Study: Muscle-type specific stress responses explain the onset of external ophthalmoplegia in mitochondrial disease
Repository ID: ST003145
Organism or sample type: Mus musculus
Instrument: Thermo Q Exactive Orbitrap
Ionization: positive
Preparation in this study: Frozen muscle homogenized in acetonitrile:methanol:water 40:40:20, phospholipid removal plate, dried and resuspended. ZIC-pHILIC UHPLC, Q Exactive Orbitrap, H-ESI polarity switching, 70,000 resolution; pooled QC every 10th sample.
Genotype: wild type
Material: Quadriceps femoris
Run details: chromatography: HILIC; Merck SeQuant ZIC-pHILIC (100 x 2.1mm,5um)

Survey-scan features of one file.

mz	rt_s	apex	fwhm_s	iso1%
123.018	192	3.3e5	5	-
123.065	193	2.1e5	12	-
114.066	195	2.9e6	144	-
82.053	195	2.4e6	7	-
123.091	195	4.9e5	26	-
125.056	195	1.5e5	27	-
123.021	195	1.4e5	13	-
123.067	198	1.6e5	40	-
123.042	198	1.5e5	11	-
204.187	198	1.4e5	19	-
218.226	199	1.5e5	22	-
341.885	199	1.4e5	12	-
106.029	200	2.1e5	34	-
69.045	202	2.1e6	7	-
128.950	202	5.1e5	20	-
218.203	202	4.1e5	27	-
219.209	202	2.2e5	35	-
78.034	202	1.5e5	29	-
442.337	202	1.3e5	29	-
123.051	203	1.4e6	12	-
196.170	203	1.3e6	44	14
303.074	203	1.1e6	33	-
200.201	203	2.8e5	68	-
218.197	204	1.4e5	15	-
272.186	205	1.6e6	33	-
80.049	205	9.2e5	39	6
123.019	205	5.1e5	20	-
137.046	205	1.4e5	8	-
74.071	206	4.8e5	26	-
74.060	206	2.8e5	8	-
56.013	206	1.6e5	19	-
332.186	209	1.3e5	34	-
123.051	210	1.4e6	8	-
123.019	211	4.4e5	6	-
326.254	211	2.2e5	34	-
123.064	212	3.1e5	30	-
82.053	213	2.3e6	15	-
273.189	213	2.9e5	23	-
331.209	214	3.1e5	44	-
215.126	216	4.3e5	22	-
104.107	216	2.6e5	8	-
384.295	216	2.3e5	22	-
193.144	218	4.7e5	27	-
309.227	218	4.5e5	23	-
176.074	218	4.2e5	11	-
204.196	218	2.9e5	20	-
241.155	218	2.5e5	28	-
204.187	218	2.1e5	16	-
258.279	218	2.1e5	11	-
256.165	218	1.4e5	11	-
193.134	218	1.4e5	8	-
244.264	219	1.1e6	16	18
227.175	219	8.5e5	8	-
114.091	219	8.0e5	13	-
273.167	219	5.0e5	25	-
260.222	219	3.0e5	11	-
146.980	219	2.4e5	8	-
221.672	219	1.9e5	3	-
210.170	219	1.4e5	23	-
251.185	220	7.8e5	30	-
190.180	220	5.9e5	7	-
248.222	220	4.3e5	16	-
255.065	220	2.7e5	5	-
82.053	221	2.5e6	53	-
216.232	221	4.6e5	9	-
84.064	221	3.7e5	33	-
232.191	223	2.7e6	5	-
182.154	223	1.9e6	6	-
208.064	223	1.6e6	6	-
402.233	223	1.5e6	6	-
330.250	223	9.1e5	5	-
78.034	223	5.6e5	9	-
446.259	223	5.4e5	6	-
140.071	223	4.6e5	14	-
316.212	223	4.4e5	9	-
84.080	223	4.1e5	8	-
358.207	224	2.7e6	5	-
253.128	224	2.5e6	5	-
80.049	224	2.5e6	6	-
188.128	224	2.5e6	6	-
85.065	224	2.1e6	6	-
62.060	224	2.0e6	7	-
319.137	224	1.9e6	5	-
215.139	224	1.9e6	6	-
189.124	224	1.6e6	3	-
146.081	224	1.6e6	57	-
176.038	224	1.6e6	5	-
352.232	224	1.5e6	5	-
286.111	224	1.4e6	5	-
286.176	224	1.3e6	3	-
288.134	224	1.2e6	5	-
304.212	224	1.2e6	7	-
203.174	224	1.2e6	7	-
153.066	224	1.1e6	6	-
184.170	224	1.1e6	6	-
175.048	224	1.1e6	3	-
79.042	224	1.0e6	5	-
157.097	224	1.0e6	8	-
220.001	224	9.7e5	6	-
203.139	224	9.7e5	3	-
